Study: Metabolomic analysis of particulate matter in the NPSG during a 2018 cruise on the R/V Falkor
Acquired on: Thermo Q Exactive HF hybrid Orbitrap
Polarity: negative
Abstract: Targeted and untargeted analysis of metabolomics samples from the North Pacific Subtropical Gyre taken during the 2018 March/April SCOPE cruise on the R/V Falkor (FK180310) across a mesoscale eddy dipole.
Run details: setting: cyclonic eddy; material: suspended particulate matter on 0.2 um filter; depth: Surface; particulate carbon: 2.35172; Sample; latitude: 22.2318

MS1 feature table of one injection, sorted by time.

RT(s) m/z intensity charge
111 229.144 1.9e5 -
111 78.918 1.4e5 -
111 183.102 1.3e5 -
111 150.055 1.2e5 -
112 92.024 6.2e5 -
112 120.056 5.1e5 -
112 68.013 4.5e5 -
112 123.055 4.2e5 -
112 105.045 4.2e5 -
112 129.091 3.9e5 -
112 148.051 3.9e5 -
112 171.067 3.7e5 -
112 121.051 3.5e5 -
112 134.035 3.5e5 -
112 163.062 3.4e5 -
112 107.024 3.3e5 -
112 110.035 2.8e5 -
112 347.172 2.8e5 -
112 150.066 2.7e5 -
112 124.051 2.7e5 -
112 99.019 2.1e5 -
112 261.098 9.3e4 -
113 135.970 5.0e5 -
113 61.010 1.5e5 -
113 331.140 1.4e5 -
113 191.092 1.4e5 -
113 83.049 1.4e5 -
114 60.957 3.2e5 -
114 359.172 1.3e5 -
115 113.060 2.1e5 -
115 111.044 1.4e5 -
116 114.935 4.6e5 -
116 120.056 3.9e5 -
116 405.213 1.3e5 -
116 89.023 1.2e5 -
116 249.098 1.0e5 -
117 228.160 1.2e5 -
117 207.012 1.1e5 -
117 200.173 1.1e5 -
118 261.135 1.7e5 -
118 349.187 1.3e5 -
118 160.911 9.7e4 -
119 277.166 1.5e5 -
119 393.214 1.1e5 -
119 187.133 1.1e5 -
119 293.161 1.0e5 -
119 203.056 9.8e4 -
119 60.967 5.8e5 -
119 187.097 3.0e5 -
119 199.097 2.0e5 -
119 373.187 1.9e5 -
119 227.377 1.9e5 -
119 235.082 1.8e5 -
119 393.273 1.3e5 -
119 189.113 1.0e5 -
120 243.124 4.3e5 -
120 171.102 3.6e5 -
120 60.974 2.0e5 -
120 123.044 1.1e5 -
121 215.092 5.9e5 -
121 185.081 5.3e5 -
121 101.023 2.0e5 -
121 257.140 1.8e5 -
121 103.039 1.6e5 -
121 301.166 1.5e5 -
121 154.086 1.1e5 -
121 225.113 1.1e5 -
121 185.118 9.5e4 -
122 87.008 5.2e5 -
122 291.145 4.1e5 -
122 335.172 3.6e5 -
122 217.108 3.2e5 -
122 303.145 1.9e5 -
122 227.092 1.8e5 -
122 243.087 1.7e5 -
122 363.167 1.6e5 -
122 299.150 1.6e5 -
122 169.086 1.5e5 -
122 137.024 1.2e5 -
123 245.103 5.8e5 -
123 219.124 4.0e5 -
123 180.033 2.4e5 -
123 157.086 2.0e5 -
123 247.119 1.9e5 -
123 166.050 1.3e5 -
124 231.087 4.0e5 -
124 275.114 3.0e5 -
124 301.129 1.3e5 -
124 151.039 1.3e5 -
124 260.122 1.2e5 -
124 125.060 1.2e5 -
124 241.145 8.2e4 -
125 237.124 3.3e5 -
125 287.114 1.9e5 -
125 336.328 1.4e5 -
125 117.928 1.3e5 -
125 128.034 1.3e5 -
125 345.156 1.2e5 -
126 261.098 1.5e5 -
126 127.075 1.4e5 -
127 82.040 4.4e5 -
127 68.013 3.7e5 -
127 61.027 3.1e5 -
127 65.997 3.1e5 -
127 65.013 3.0e5 -
127 60.974 2.3e5 -
127 227.375 1.9e5 -
127 114.019 1.4e5 -
127 169.050 1.1e5 -
127 144.056 1.1e5 -
128 80.964 3.5e5 -
128 134.981 1.5e5 -
128 150.055 1.4e5 -
128 205.108 1.4e5 -
128 117.091 1.4e5 -
129 129.055 4.9e5 -
129 97.065 3.6e5 -
129 243.160 1.2e5 -
130 165.019 2.0e5 -
130 148.961 1.3e5 -
130 133.984 1.2e5 -
131 131.035 2.9e5 -
131 162.066 2.3e5 -
131 122.035 1.9e5 -
131 111.055 1.8e5 -
131 107.024 1.6e5 -
132 114.935 4.6e5 -
132 105.045 3.4e5 -
132 227.202 1.2e5 -
133 75.008 1.8e5 -
133 60.016 1.2e5 -
133 247.082 1.2e5 -
133 293.161 1.2e5 -
133 60.975 1.6e5 -
133 61.008 1.4e5 -
133 101.034 1.4e5 -
133 125.060 1.2e5 -
133 199.134 8.6e4 -
134 157.086 1.3e5 -
134 301.166 1.1e5 -
134 206.075 1.0e5 -
134 283.119 8.7e4 -
135 60.870 6.0e5 -
135 199.007 1.5e5 -
135 119.034 1.5e5 -
135 122.060 9.2e4 -
136 180.033 1.2e5 -
136 117.928 9.5e4 -
137 132.983 5.0e5 -
137 101.060 4.6e5 -
137 143.070 3.6e5 -
137 61.004 1.4e5 -
137 190.974 1.3e5 -
137 261.098 1.2e5 -
137 137.023 7.8e4 -
138 299.150 1.0e5 -
139 114.935 3.7e5 -
139 172.976 1.6e5 -
139 560.876 1.5e5 -
140 209.045 2.4e5 -
141 78.918 1.1e5 -
142 249.970 2.8e5 -
142 185.118 1.5e5 -
142 199.133 9.8e4 -
143 82.040 3.9e5 -
143 127.039 3.4e5 -
143 65.013 3.1e5 -
143 138.066 2.2e5 -
143 110.035 1.8e5 -
143 128.034 1.3e5 -
143 92.021 1.1e5 -
143 93.008 1.1e5 -
143 127.075 1.1e5 -
143 213.073 1.4e5 -
144 120.056 4.5e5 -
144 61.027 2.4e5 -
144 122.035 2.3e5 -
145 166.050 1.2e5 -
147 84.008 1.8e5 -
148 98.024 3.8e5 -
148 111.019 2.0e5 -
148 137.035 1.9e5 -
148 215.165 1.1e5 -
148 259.155 7.4e4 -
149 256.236 2.8e5 -
149 117.928 1.1e5 -
149 96.984 8.2e4 -
150 117.055 1.2e5 -
150 345.156 1.1e5 -
151 114.935 4.9e5 -
151 61.027 3.0e5 -
151 389.183 1.1e5 -
152 60.967 5.4e5 -
152 65.013 4.0e5 -
152 138.066 2.1e5 -
152 363.167 1.4e5 -
152 301.166 1.0e5 -
153 129.055 4.8e5 -
153 227.372 1.9e5 -
153 336.328 1.5e5 -
